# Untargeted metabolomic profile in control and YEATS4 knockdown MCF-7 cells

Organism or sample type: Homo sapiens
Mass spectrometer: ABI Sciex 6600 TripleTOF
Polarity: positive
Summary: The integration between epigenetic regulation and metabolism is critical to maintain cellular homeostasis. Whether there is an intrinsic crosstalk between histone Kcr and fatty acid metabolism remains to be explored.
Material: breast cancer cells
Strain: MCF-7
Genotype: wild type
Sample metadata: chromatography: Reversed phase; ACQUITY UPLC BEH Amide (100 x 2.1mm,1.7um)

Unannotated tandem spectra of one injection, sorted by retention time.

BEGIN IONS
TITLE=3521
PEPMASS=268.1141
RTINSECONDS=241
73.0300 4
98.9803 8
136.0654 100
END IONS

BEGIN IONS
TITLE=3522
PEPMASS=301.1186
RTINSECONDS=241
56.9651 10
82.0006 4
97.9915 19
124.0482 4
126.0251 43
140.0432 4
153.0306 4
170.0179 100
188.0359 5
END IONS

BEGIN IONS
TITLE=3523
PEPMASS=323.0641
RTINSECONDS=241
97.9971 13
98.9789 42
126.0251 27
170.0216 33
192.0014 83
210.0497 27
240.9947 100
251.0414 13
259.0130 13
264.0174 20
END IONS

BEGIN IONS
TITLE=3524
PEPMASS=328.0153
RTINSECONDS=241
70.0654 6
98.9887 6
126.0172 6
196.9519 12
198.9668 12
214.9583 100
240.9925 9
268.9798 9
286.9917 9
310.0056 9
END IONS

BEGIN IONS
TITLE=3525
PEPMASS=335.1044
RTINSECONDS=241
56.9662 11
67.9837 7
97.9929 16
126.0251 28
147.0131 16
160.0477 8
170.0161 100
176.0461 8
186.0312 10
204.0379 64
END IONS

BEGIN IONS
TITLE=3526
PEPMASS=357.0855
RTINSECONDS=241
126.0235 60
151.9685 40
166.0194 40
170.0179 100
174.0325 40
186.0331 40
191.9936 40
204.0399 100
221.0316 40
266.0285 60
END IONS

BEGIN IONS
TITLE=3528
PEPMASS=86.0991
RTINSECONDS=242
40.9209 4
41.0405 100
42.0350 4
43.0571 34
44.0514 45
53.9987 4
56.0513 4
70.0725 4
END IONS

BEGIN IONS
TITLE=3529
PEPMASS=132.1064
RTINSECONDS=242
41.0396 29
43.0562 60
44.0504 100
86.0988 27
END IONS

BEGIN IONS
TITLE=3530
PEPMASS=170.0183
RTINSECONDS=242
41.0405 8
43.0571 12
44.0504 37
56.9672 46
58.0104 8
86.1001 100
97.9942 89
111.0957 12
115.0558 25
124.0904 12
END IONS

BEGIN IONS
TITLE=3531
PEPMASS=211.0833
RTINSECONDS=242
56.9651 100
81.0021 12
81.9980 22
82.9809 9
97.9928 89
100.9940 12
108.0141 32
122.0294 15
124.0465 17
126.0266 46
END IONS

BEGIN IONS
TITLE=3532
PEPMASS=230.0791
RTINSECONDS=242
54.9863 7
56.9672 12
71.9543 6
97.9928 6
98.9789 100
108.0126 8
124.0481 4
140.0448 4
153.0288 7
170.0563 4
END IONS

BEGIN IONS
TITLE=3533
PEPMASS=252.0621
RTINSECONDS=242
56.9661 100
97.9928 20
98.9775 17
108.0155 16
122.0325 9
124.0465 53
126.0250 33
140.0414 30
152.0447 23
170.0545 50
END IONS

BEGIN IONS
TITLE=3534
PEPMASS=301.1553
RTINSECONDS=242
56.9672 22
72.9604 11
86.1001 27
97.9942 29
124.0465 33
126.0250 42
140.0448 14
153.0288 30
170.0545 100
188.0685 11
END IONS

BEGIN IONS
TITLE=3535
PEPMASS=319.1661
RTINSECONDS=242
56.9651 32
86.0988 50
98.9747 16
125.0299 16
126.0313 16
153.0254 32
170.0545 100
188.0666 24
221.0210 24
301.1566 40
END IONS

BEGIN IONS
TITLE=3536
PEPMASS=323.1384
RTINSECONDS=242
56.9640 23
86.0975 100
98.9747 34
132.1077 34
162.0666 23
170.0471 23
191.9994 46
204.0398 34
210.0496 34
240.9989 46
END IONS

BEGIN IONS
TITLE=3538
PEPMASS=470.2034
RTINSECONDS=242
256.0292 1
328.0520 1
339.0680 4
357.1165 4
375.1104 1
411.1271 6
413.6557 1
429.1443 2
452.1413 8
470.2003 100
END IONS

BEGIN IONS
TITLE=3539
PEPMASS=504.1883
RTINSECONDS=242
56.9524 7
86.0975 7
177.9175 7
185.0950 14
357.1165 14
373.0798 14
403.1193 14
445.1163 28
470.1972 100
486.1587 14
END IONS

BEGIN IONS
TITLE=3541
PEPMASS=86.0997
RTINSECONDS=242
41.0405 100
42.0341 5
43.0562 64
44.0504 57
56.0523 4
END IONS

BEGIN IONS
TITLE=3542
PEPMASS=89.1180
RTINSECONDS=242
43.0295 100
44.0542 4
46.0739 6
72.0819 11
END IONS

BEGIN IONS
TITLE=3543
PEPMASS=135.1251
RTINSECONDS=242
42.0442 4
43.0516 18
44.0504 78
45.0560 52
46.0739 100
72.0902 5
89.1162 48
END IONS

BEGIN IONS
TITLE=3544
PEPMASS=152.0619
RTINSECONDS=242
43.0304 13
55.0311 4
82.0413 19
89.1162 4
93.0106 8
107.0391 7
110.0376 40
135.0329 100
152.0620 7
END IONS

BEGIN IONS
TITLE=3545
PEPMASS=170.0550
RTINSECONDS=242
56.9672 86
68.0532 17
70.0678 17
81.0033 17
83.0603 25
97.9914 100
108.0170 25
111.0927 25
115.0543 33
124.0919 25
END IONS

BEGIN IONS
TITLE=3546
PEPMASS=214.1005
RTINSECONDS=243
41.0234 9
43.0553 9
44.0532 19
83.0001 80
86.0975 100
111.0054 28
113.0148 19
124.0982 19
154.0371 19
168.0955 47
END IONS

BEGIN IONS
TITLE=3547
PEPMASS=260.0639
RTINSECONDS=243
64.9544 4
85.0302 4
98.9775 100
116.9889 4
156.0460 4
170.0545 5
216.0599 4
END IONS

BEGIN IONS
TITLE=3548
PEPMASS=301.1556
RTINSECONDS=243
56.9661 23
72.9604 9
86.0988 23
124.0450 17
126.0250 12
140.0448 9
153.0254 34
170.0526 100
188.0647 10
301.1518 11
END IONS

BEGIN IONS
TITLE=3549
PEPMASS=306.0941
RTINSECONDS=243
174.0454 100
END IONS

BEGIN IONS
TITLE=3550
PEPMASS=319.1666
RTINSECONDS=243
144.0377 3
170.0563 5
174.0435 100
221.0252 6
END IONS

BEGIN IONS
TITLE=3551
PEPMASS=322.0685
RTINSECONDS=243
86.0962 77
132.1077 13
133.1095 13
167.0785 9
170.0545 27
179.0553 9
190.0163 100
204.0438 9
226.0153 13
322.0647 31
END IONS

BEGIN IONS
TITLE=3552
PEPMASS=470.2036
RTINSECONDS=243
161.0466 1
339.1068 2
354.1033 1
357.1165 6
375.1267 1
404.6501 2
411.1299 1
413.6671 1
452.1622 1
470.2064 100
END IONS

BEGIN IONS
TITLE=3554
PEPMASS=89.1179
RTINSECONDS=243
43.0313 100
44.0588 8
45.0579 8
46.0739 11
72.0854 5
END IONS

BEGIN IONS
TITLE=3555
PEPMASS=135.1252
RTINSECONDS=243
40.0295 4
41.0369 3
42.0441 4
43.0516 21
44.0504 69
45.0560 46
46.0739 100
89.1175 49
END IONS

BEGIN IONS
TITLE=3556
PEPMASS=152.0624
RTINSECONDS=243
43.0294 3
55.0290 6
80.0260 7
82.0438 5
89.1175 3
107.0376 7
109.0521 3
110.0376 41
135.0328 100
152.0637 10
END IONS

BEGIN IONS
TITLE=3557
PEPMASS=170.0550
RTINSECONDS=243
56.9651 100
68.0520 13
70.0642 20
81.0438 13
83.0615 20
93.0648 13
108.0126 20
110.0376 26
124.0919 20
135.0328 26
END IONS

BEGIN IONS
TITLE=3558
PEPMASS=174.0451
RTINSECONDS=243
43.0534 25
44.0504 25
53.9801 25
60.9551 25
86.0961 75
87.1031 100
88.0079 25
93.0688 25
114.0540 25
130.0690 50
END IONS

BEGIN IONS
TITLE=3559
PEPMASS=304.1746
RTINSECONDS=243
40.9739 12
56.9682 25
85.0327 12
89.1202 12
97.1031 12
124.0528 12
127.0621 25
156.0441 19
170.0581 38
173.0714 100
END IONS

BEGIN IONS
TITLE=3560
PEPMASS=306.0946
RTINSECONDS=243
174.0453 100
END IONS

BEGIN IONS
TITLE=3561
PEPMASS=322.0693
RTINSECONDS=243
86.1000 5
174.0434 100
190.0181 18
322.0696 7
END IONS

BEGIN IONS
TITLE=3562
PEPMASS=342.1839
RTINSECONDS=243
56.9651 8
124.0449 8
140.0414 6
153.0270 25
170.0544 100
188.0646 11
283.1428 13
284.1274 12
301.1565 96
319.1681 7
END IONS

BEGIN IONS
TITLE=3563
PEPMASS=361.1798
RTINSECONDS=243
56.9661 14
98.9802 40
153.0270 51
170.0544 95
188.0685 19
230.0772 54
283.1475 20
284.1274 16
301.1541 100
320.1305 24
END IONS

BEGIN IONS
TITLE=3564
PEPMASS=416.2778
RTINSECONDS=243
86.0974 4
170.0562 5
230.0793 6
239.1675 8
267.1618 12
284.1321 4
285.1778 100
301.1541 9
303.1866 19
319.1707 5
END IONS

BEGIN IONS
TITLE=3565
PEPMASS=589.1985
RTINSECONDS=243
174.0471 8
306.0958 100
END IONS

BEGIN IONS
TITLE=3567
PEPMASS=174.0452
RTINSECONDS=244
41.0414 29
45.0381 33
45.9090 33
84.9446 33
86.0987 100
87.1044 100
119.8947 33
130.0481 33
138.1667 33
161.0733 33
END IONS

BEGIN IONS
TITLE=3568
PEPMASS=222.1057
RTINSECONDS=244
84.0455 13
96.0465 13
97.0283 3
98.0595 6
98.9774 100
109.0300 4
126.0549 11
138.0593 25
144.0697 10
END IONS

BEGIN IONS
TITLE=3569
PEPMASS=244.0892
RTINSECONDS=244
83.0026 19
96.0492 19
98.9788 88
101.0109 37
101.9538 37
112.0516 100
118.0904 28
138.0626 37
226.0722 37
244.0913 59
END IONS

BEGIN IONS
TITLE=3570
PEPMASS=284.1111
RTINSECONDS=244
135.0344 3
152.0619 100
END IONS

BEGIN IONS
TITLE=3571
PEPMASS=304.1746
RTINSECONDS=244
110.0375 4
135.0327 6
152.0619 100
170.0525 7
173.0714 6
END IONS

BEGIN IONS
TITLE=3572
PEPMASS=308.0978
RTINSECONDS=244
174.0415 100
175.0534 40
176.0478 69
308.1004 6
END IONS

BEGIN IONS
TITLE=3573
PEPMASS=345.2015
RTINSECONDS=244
86.0961 18
153.0270 12
168.0972 23
170.0543 52
173.0732 38
214.0955 81
267.1617 16
285.1777 54
287.1437 22
304.1735 100
END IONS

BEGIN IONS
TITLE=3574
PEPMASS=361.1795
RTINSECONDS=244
98.9802 31
140.0397 9
153.0270 26
170.0543 58
188.0665 8
230.0750 52
283.1474 8
301.1564 100
319.1655 7
320.1328 27
END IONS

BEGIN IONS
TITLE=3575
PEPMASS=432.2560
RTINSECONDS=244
86.0974 8
96.9964 4
153.0270 6
170.0580 10
188.0626 6
230.0792 10
284.1367 8
301.1540 100
319.1705 12
320.1303 6
END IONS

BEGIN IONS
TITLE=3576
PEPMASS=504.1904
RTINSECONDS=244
102.0943 2
118.0369 2
199.1272 3
301.1588 6
319.1680 3
373.0904 3
384.1405 3
403.1415 3
413.1239 3
504.1896 100
END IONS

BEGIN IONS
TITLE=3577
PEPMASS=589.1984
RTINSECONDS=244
174.0434 7
306.0932 100
END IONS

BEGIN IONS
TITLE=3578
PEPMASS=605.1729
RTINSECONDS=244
306.0908 36
322.0644 100
END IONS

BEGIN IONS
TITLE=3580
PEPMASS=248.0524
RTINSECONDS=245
56.9650 40
86.1000 100
98.9774 60
111.0097 40
142.0207 40
168.0152 40
170.0580 40
208.0216 40
222.7899 40
225.0063 40
END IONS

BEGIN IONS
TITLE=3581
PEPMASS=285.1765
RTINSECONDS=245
135.0327 6
136.0390 8
152.0619 97
153.0635 100
170.0525 5
END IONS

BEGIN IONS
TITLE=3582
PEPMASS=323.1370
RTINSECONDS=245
86.0987 25
87.1018 13
98.9774 32
135.0360 19
152.0636 77
153.0635 53
190.0239 19
191.0229 35
210.0453 19
240.9922 100
END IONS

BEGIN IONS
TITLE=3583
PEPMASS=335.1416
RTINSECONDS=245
56.9650 10
67.9824 7
147.0146 13
160.0440 7
174.0248 5
176.0459 18
186.0252 18
204.0416 100
222.0521 5
335.1430 7
END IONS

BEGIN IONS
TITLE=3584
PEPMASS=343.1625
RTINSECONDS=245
59.0630 24
60.0565 100
152.0619 52
153.0287 28
154.0282 23
170.0525 57
171.0565 41
284.1486 21
301.1564 20
302.1645 60
END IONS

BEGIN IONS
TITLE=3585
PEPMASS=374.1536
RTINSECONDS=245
60.0554 10
132.1059 7
152.0636 7
156.0177 10
170.0562 7
171.0528 14
197.0582 7
243.0517 100
285.1326 14
302.1645 10
END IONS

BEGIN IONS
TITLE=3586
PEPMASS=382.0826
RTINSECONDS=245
82.0616 3
86.1013 3
96.9369 3
98.9830 3
99.0949 10
190.0064 28
250.0334 100
251.1636 6
323.1245 6
341.1515 10
END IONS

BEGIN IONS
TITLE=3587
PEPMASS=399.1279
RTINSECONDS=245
70.0701 7
129.0579 7
172.9530 11
183.1592 7
256.9676 11
268.0330 11
286.0398 51
313.1383 18
358.0570 14
399.1277 100
END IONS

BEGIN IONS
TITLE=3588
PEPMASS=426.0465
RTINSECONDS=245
101.0646 25
132.1076 25
152.0636 25
234.0527 50
253.0134 75
286.0351 50
365.0771 50
367.1773 50
385.1521 75
399.1389 100
END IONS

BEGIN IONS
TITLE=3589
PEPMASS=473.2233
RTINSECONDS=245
95.1122 3
101.0688 3
110.1024 3
342.1542 6
360.1370 6
383.1523 6
413.1553 8
431.1406 6
432.1742 6
473.2217 100
END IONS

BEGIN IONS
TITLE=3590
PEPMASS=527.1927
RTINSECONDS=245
174.0434 18
244.0935 6
306.0908 100
330.1065 6
467.0966 4
473.2155 6
486.0468 4
END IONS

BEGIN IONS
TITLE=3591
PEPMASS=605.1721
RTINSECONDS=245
306.0957 6
322.0694 100
END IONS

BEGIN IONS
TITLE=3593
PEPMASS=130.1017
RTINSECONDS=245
43.0553 4
70.0666 100
END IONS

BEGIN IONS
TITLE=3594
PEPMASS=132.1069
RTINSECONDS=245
41.0405 27
43.0553 54
44.0514 100
86.0987 26
END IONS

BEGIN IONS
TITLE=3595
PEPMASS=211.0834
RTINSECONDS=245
44.0504 13
56.9651 80
86.1000 100
100.9911 16
108.0169 13
109.0022 10
124.0434 13
126.0265 10
154.0544 10
170.0544 10
END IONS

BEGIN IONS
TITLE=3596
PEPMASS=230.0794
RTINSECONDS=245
54.9873 8
56.9661 18
86.0961 3
98.9774 100
124.0465 7
153.0253 5
END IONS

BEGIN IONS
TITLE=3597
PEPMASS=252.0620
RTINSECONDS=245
56.9651 100
72.9603 9
98.9746 17
108.0140 16
122.0293 9
124.0465 39
128.9877 9
140.0397 16
152.0429 14
170.0544 44
END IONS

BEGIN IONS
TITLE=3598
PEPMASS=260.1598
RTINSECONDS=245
43.0184 4
85.0314 43
86.0987 4
98.9774 100
260.1631 4
END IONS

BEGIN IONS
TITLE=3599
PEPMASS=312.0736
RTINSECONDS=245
56.9682 7
98.9774 25
124.0480 14
140.0430 14
152.0359 10
170.0562 100
188.0627 10
198.9805 32
230.0751 10
312.0774 10
END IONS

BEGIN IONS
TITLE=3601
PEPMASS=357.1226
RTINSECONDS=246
74.0725 53
98.9746 32
136.0685 32
142.9384 21
152.0654 21
214.9642 42
228.0332 21
256.0223 21
281.7115 21
357.1243 100
END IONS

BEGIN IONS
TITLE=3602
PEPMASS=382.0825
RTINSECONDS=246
59.0490 4
60.0826 4
86.1013 13
98.9774 9
99.0921 4
182.0882 9
190.0084 22
250.0313 100
268.0423 9
341.1542 9
END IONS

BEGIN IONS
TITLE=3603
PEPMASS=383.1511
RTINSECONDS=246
99.0921 28
170.0562 28
183.0927 28
250.0313 42
251.0323 42
252.0531 42
270.0570 100
301.1492 56
323.1373 80
341.1464 28
END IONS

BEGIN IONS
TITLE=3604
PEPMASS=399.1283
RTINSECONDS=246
97.0311 15
208.0318 15
211.1528 15
256.9722 29
268.0239 29
270.0501 22
286.0375 100
323.1449 15
357.1137 15
358.0678 29
END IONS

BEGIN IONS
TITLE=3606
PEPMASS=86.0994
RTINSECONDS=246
41.0414 100
43.0553 36
44.0532 35
END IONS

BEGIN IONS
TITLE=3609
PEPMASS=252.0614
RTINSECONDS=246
56.9661 75
84.9615 11
99.0599 11
100.9940 21
108.0184 13
122.0309 11
124.0480 56
140.0430 19
152.0446 13
170.0544 100
END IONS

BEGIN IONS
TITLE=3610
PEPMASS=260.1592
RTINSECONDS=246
43.0184 5
56.9661 4
60.0826 8
84.0455 4
85.0288 100
86.0987 9
98.9774 86
103.0423 5
140.0414 6
144.1102 6
END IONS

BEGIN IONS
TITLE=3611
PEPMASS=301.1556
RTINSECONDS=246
56.9651 25
72.9579 9
86.0987 12
98.9788 9
124.0465 25
140.0414 12
152.0394 12
153.0218 28
170.0526 100
301.1565 15
END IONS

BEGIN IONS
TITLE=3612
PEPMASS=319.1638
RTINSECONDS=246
56.9651 18
98.9760 18
120.0841 27
122.0309 18
140.0364 18
154.0736 18
167.0566 18
170.0544 100
188.0646 18
261.1410 45
END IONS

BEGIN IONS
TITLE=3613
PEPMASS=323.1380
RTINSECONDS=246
41.9977 10
56.9735 5
60.9035 5
80.0071 5
84.9576 5
86.1000 15
98.9774 38
175.9993 10
210.0495 10
240.9966 100
END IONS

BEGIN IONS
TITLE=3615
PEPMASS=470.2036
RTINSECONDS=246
152.0602 16
214.9622 12
254.1257 8
328.0518 20
339.1040 12
357.1137 8
368.9893 8
369.1054 8
410.0447 8
470.1970 100
END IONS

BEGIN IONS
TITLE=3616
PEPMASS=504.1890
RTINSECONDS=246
112.9714 6
147.0828 3
200.0027 6
220.7431 3
281.9899 3
315.0089 3
344.0572 6
463.1203 6
470.2153 10
504.1866 100
END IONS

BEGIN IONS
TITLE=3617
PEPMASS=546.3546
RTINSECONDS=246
84.0829 8
86.0974 30
129.1058 87
242.1937 26
260.2039 42
287.1558 5
373.2941 17
433.2619 5
528.3513 4
546.3531 100
END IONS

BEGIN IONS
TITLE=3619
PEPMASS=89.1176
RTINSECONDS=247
40.0215 15
41.0154 13
42.0232 15
43.0304 100
44.0579 15
57.0585 30
58.0286 15
72.0844 45
74.8913 15
85.0588 15
END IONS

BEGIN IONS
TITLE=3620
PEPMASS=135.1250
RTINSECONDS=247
40.0295 5
42.0451 5
43.0516 14
44.0496 40
45.0570 39
46.0740 100
55.0176 4
89.1176 49
END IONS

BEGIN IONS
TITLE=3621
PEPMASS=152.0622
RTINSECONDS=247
43.0304 5
55.0333 5
80.0261 8
82.0452 10
89.1203 8
107.0770 25
109.0552 8
110.0377 59
134.0533 13
135.0330 100
END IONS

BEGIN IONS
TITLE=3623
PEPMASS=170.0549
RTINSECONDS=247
43.0184 20
56.0503 20
56.9662 100
68.0533 20
70.0667 20
94.0695 20
95.0548 20
97.0270 20
124.0952 31
158.1210 91
END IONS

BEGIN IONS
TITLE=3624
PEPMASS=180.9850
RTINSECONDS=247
54.9864 7
71.9520 3
98.9776 100
END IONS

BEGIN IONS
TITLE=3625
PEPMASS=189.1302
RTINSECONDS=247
69.0715 10
72.0832 4
86.0975 19
98.9776 100
118.0677 4
END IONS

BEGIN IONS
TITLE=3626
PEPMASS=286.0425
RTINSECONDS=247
67.9837 40
147.0166 40
152.0621 100
153.0655 89
154.0739 40
154.9368 40
160.0460 40
184.9480 40
186.0275 54
204.0360 90
END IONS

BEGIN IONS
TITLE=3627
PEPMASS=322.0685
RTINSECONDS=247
56.9641 17
63.0265 17
67.8899 17
81.0591 17
81.9994 17
133.8679 17
140.9594 17
147.0098 17
190.0164 100
204.0360 68
END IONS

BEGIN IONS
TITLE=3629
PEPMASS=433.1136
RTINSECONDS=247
98.9790 35
101.9937 24
189.1167 24
244.0281 100
256.9748 87
286.0427 24
301.1447 24
302.1602 24
320.0127 35
433.1075 90
END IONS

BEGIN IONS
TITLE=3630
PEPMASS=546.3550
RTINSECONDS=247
84.0843 4
86.0975 31
129.1060 84
242.1940 23
243.1770 4
260.2065 36
287.1514 7
373.2947 12
433.2596 4
546.3539 100
END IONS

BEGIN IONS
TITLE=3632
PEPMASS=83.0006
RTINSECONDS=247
40.9695 7
42.0342 100
42.9447 7
43.9284 7
48.0620 7
51.9186 7
53.9926 7
56.0513 8
57.0606 7
58.9346 7
END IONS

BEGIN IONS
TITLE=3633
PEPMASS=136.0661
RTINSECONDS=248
45.0561 8
47.0753 6
65.0156 8
67.0334 8
92.0266 19
94.0490 8
109.0141 17
119.0378 100
136.0638 41
END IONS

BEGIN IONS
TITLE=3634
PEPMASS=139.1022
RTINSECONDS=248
54.0339 20
56.9662 18
81.0464 100
END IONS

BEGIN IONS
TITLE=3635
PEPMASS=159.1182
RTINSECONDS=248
42.0333 19
55.0552 42
59.0512 5
72.0820 100
98.9762 20
113.1075 9
115.0544 17
117.0604 17
130.0691 24
132.0852 19
END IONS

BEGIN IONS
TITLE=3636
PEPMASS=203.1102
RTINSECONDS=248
44.0514 100
55.0541 21
72.0855 31
82.9976 21
86.0662 21
100.9743 21
117.0604 21
119.0715 42
120.0797 52
157.0484 42
END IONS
